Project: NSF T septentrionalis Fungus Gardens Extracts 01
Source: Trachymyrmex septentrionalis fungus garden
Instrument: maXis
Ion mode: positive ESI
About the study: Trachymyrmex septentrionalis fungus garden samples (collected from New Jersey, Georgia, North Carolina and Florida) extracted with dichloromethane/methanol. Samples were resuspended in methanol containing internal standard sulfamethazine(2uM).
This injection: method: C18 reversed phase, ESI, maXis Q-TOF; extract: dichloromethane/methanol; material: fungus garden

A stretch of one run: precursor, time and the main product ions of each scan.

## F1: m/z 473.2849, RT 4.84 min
strong (>30%): 287.2207
medium (5-30%): 326.2279 308.2205 288.2276 280.2250 269.2110 268.2295 251.2031 223.2060 205.1940

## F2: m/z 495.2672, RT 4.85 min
strong (>30%): 495.2665
medium (5-30%): 493.2620 457.0471 438.2363 366.2259 348.2173 284.0779 263.1850 229.1635 219.1478

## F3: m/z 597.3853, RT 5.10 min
strong (>30%): 434.3217 433.3038 388.2867 322.2761 277.2489 259.2399
medium (5-30%): 561.3027 415.2966 323.2756 294.2754

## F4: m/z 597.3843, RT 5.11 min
strong (>30%): 433.2994 415.2899 405.3099 388.2804 323.2726 322.2750 294.2781 277.2526 259.2540
medium (5-30%): 304.2618

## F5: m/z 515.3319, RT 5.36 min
strong (>30%): 392.2805 364.2823 346.2730 318.2811
medium (5-30%): 515.3259 513.3601 513.3175 393.2804 259.2454 191.1483

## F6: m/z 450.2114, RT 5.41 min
strong (>30%): 450.2078 390.1874 330.1651 188.1435
medium (5-30%): 447.2851 413.1743 407.1687 289.0588 206.8872 191.0342

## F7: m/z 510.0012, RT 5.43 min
strong (>30%): 492.3143 475.2482 455.2971 430.3351 424.5005 424.4710 395.4812 395.4507 387.1535 205.1246

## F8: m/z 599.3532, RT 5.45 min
strong (>30%): 341.2678 322.2708 305.2426 287.2379 277.2522 276.2693 259.2359
medium (5-30%): 388.2932 278.2560 221.1936

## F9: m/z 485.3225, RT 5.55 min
strong (>30%): 441.3451 423.3212 392.2769 365.2961 364.2910 346.2731 259.1716 219.1374 193.1193 173.1319

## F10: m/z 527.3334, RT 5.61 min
strong (>30%): 527.3268 334.2720 306.2757 305.2489
medium (5-30%): 525.3270 413.2645 323.2537 278.2486 277.2553 211.0750

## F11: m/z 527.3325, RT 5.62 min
strong (>30%): 525.3224 306.2786 305.2494 277.2550 189.1586
medium (5-30%): 510.3260 437.3543 275.2410 247.2059 229.1123

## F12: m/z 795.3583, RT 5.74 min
strong (>30%): 410.1750 409.1717
medium (5-30%): 793.4167 736.2297 726.5284 619.6897 489.5805 387.1954 329.0677 268.0473

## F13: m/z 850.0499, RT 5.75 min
strong (>30%): 807.9955
medium (5-30%): 809.0063 701.1510 563.1534 561.2791 561.1337 501.1101 355.0740 212.0813 191.0338

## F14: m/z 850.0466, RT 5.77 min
strong (>30%): 807.9970
medium (5-30%): 809.0099 561.2737 561.1355 532.7258 355.0824 351.2201 279.0415
weak (<5%): 573.3560 228.0447

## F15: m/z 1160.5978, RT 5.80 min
strong (>30%): 648.4244 631.4181 630.4106
medium (5-30%): 1089.5927 819.2112 805.2352 632.4174 626.3651 440.2528 411.3554

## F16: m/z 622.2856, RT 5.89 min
strong (>30%): 622.2870 562.2643 502.2333
medium (5-30%): 563.2629 503.2406 319.2033 262.1558 245.1564 230.0781 225.0295

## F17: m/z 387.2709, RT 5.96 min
strong (>30%): 387.2677
medium (5-30%): 367.1741 349.0702 300.0744 282.1096 261.0302 237.0748 236.8953 218.1234 200.8570

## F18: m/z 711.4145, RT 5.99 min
strong (>30%): 412.2073 411.2039 393.1929 375.1931 349.2029
medium (5-30%): 653.2849 394.2029 367.2150 360.2189 271.1672

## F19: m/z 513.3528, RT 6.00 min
strong (>30%): 513.3550 511.3415
medium (5-30%): 511.2548 510.2970 496.3478 483.3021 475.0901 379.2867 275.1613 262.1294

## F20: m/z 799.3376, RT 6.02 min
strong (>30%): 799.3294 739.3100
medium (5-30%): 744.9279 741.3289 740.3028 679.2941 357.2104 337.0935 262.1524 195.1242

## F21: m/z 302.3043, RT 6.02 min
strong (>30%): 302.3022
medium (5-30%): 286.9838 282.2667 269.2828 268.3100 256.2493 230.9025 220.1207 187.1123 183.1176

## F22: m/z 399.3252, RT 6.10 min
strong (>30%): 399.3269 381.3128 271.2055
medium (5-30%): 363.3027 219.2100 217.1586 209.1328 205.1938 197.1382 175.1140

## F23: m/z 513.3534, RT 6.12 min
strong (>30%): 513.3546
medium (5-30%): 511.3373
weak (<5%): 362.2001 359.1187 338.1689 257.1175 238.1433 201.1240 194.1582 185.0969

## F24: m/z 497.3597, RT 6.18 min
strong (>30%): 497.3593
medium (5-30%): 446.0959 405.0059 389.1196 373.1241 310.3084 278.2197 227.1782 207.1114 184.0364

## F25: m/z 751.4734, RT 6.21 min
strong (>30%): 425.3373
medium (5-30%): 688.3170 452.2346 443.3518 438.3383 437.3387 426.3520 374.3039 291.2661 263.1238

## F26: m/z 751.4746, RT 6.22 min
strong (>30%): 425.3342 407.3159 291.2657
medium (5-30%): 749.3442 711.9468 663.2679 590.4246 438.3356 426.3499 408.3109

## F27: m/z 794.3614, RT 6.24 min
strong (>30%): 794.3530 735.3367 734.3359
medium (5-30%): 674.3170 614.2924 497.3593 373.2161 337.2369 293.2130 207.0794

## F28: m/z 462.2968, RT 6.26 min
strong (>30%): 337.2696 182.0572
medium (5-30%): 389.3189 333.2107 280.0941 259.1668 253.1965 203.1390 197.1284 191.1081

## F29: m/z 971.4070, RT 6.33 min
strong (>30%): 971.4077 911.3907
medium (5-30%): 912.3785 614.3068 541.3127 530.1550 495.3624 469.2421 438.7916 411.2529

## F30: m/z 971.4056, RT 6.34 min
strong (>30%): 912.4045 911.3681 792.9809 711.7887 676.4091 655.2953 590.4424 409.2439 361.1513 269.1465

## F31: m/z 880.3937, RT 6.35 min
strong (>30%): 880.3942
medium (5-30%): 877.5272 821.3715 820.3730 650.3143 597.0095 591.1134 493.2172 479.0757 384.1034

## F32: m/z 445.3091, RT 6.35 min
strong (>30%): 445.3105
medium (5-30%): 412.8876 407.1713 387.0679 362.1896 337.0092 327.1566 257.1464 236.1615 229.1138

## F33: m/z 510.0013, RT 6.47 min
strong (>30%): 508.3091 457.3022 451.4891 442.9691 441.2196 424.4933 357.3025 321.0156 312.9980 185.0710

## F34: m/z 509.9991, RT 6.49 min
strong (>30%): 508.3086 507.3159 487.7044 469.2637 429.3066 415.2487 289.1974 219.1377 185.1356 185.0951

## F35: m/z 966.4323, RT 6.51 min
strong (>30%): 966.4294
medium (5-30%): 906.4222 847.4009 745.3672 582.3185 509.2778 465.3078 320.1431 279.1843 201.1651

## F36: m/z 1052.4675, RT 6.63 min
strong (>30%): 1052.4658
medium (5-30%): 994.4440 793.4765 638.3016 506.2523 444.1772 417.1694 332.2761 286.1359 232.9864

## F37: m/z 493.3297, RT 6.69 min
strong (>30%): 493.3319
medium (5-30%): 383.1942 333.2055 267.2364 236.1678 229.1224 207.1812 201.1619 199.1142 191.1410

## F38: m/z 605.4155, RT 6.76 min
strong (>30%): 442.3409 441.3354 413.3394 205.1240 203.1077
medium (5-30%): 428.3355 414.3451 247.2453 231.1393 229.1552

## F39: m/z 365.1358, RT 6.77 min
strong (>30%): 365.1351
medium (5-30%): 345.1989 345.1411 323.1421 285.2956 243.0989 232.0834 217.0808 209.1399 207.0572

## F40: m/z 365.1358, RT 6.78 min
strong (>30%): 365.1380
medium (5-30%): 291.1584 283.1256 280.1050 243.1045 225.1167 218.0887 212.9250 197.1316 188.1544

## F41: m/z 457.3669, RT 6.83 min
strong (>30%): 457.3640 211.1452 207.1736
medium (5-30%): 455.3164 438.2983 437.3387 411.3259 271.2472 189.1623 175.1432

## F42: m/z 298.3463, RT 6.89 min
strong (>30%): 298.3441
medium (5-30%): 282.1221 243.1673 238.1528 223.1503 212.1607 186.2221
weak (<5%): 283.0349

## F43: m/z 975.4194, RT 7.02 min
strong (>30%): 975.4246
medium (5-30%): 915.3865 498.1813 429.2200 425.6746 413.2495 335.1649 283.0089 273.1710 271.1339

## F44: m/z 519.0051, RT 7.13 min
strong (>30%): 517.3455
medium (5-30%): 516.3290 445.2470 442.9904 423.3335 404.2072 385.1542 300.2594 257.1509 237.1150

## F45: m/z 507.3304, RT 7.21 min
strong (>30%): 507.3313
medium (5-30%): 402.2278 370.1980 326.1650 319.2171 317.2091 311.1547 277.1047 201.1649 198.1674

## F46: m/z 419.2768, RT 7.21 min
strong (>30%): 419.2762
medium (5-30%): 403.2240 394.2029 393.1956 357.1587 341.1675 309.2242 293.1298 247.1488 241.1962

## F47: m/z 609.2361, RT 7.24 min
strong (>30%): 609.2370 550.2199 549.2063
medium (5-30%): 589.3257 565.2835 551.2265 545.3519 532.2255 234.1515 205.1195

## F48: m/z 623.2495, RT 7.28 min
strong (>30%): 623.2538 607.2546 606.2451 605.2377 573.2100 563.2217 547.2296 545.2197
medium (5-30%): 564.2282 546.2232

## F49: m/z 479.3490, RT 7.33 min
strong (>30%): 479.3544
medium (5-30%): 477.3273 461.3094 382.1048 245.1938 241.1943 234.1437 224.1473 209.1543 205.1195

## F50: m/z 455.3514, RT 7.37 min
strong (>30%): 455.3554 234.1571 233.1503 207.1745 189.1653
medium (5-30%): 437.3410 419.3245 251.1617 217.1625 208.1754

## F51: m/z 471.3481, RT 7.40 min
strong (>30%): 471.3528 451.3307 407.3307 367.1531 351.2863 316.2167 268.1790 235.1749 231.1752 187.1493

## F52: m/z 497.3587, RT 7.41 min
strong (>30%): 497.3559
medium (5-30%): 495.3300 495.2964 463.4349 439.2086 424.4695 388.3036 351.2761 195.1149 177.0962

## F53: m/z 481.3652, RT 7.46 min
strong (>30%): 481.3631
medium (5-30%): 479.3135 453.3174 436.3582 324.2470 277.0474 271.1664 251.0838 201.1623 186.1014

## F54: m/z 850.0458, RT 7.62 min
strong (>30%): 807.9982
medium (5-30%): 809.0090 677.4456 438.2816 413.1591 399.2337 397.2263 393.2147 350.2260 267.1164

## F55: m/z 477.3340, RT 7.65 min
strong (>30%): 477.3372
medium (5-30%): 475.3222 413.3435 385.2500 325.2104 317.3257 303.2075 225.1618 189.1683 173.1301

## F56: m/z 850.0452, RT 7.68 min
strong (>30%): 808.0038
medium (5-30%): 809.0018 496.3226 473.3431 427.2517 377.2692 340.2780 301.1358 184.0734 175.1191

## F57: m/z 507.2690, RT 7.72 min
strong (>30%): 507.2729
medium (5-30%): 505.3428 438.2148 409.3009 284.2641 281.2274 212.0895 195.1177 189.0977 181.1030

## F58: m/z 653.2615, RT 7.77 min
strong (>30%): 594.2425 593.2385 567.2551 566.2504
medium (5-30%): 622.2419 578.2048 562.2101 301.1735 259.1702 219.0986

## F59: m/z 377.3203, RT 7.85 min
strong (>30%): 377.3176
medium (5-30%): 307.2514 253.1964 225.1623 209.1344 197.1597 197.1382 195.1164 173.1261 169.1185

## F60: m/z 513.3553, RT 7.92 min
strong (>30%): 447.3442 444.2362 415.2683 371.2555 343.1903 303.1596 249.1836 239.1836 237.2137 227.1371
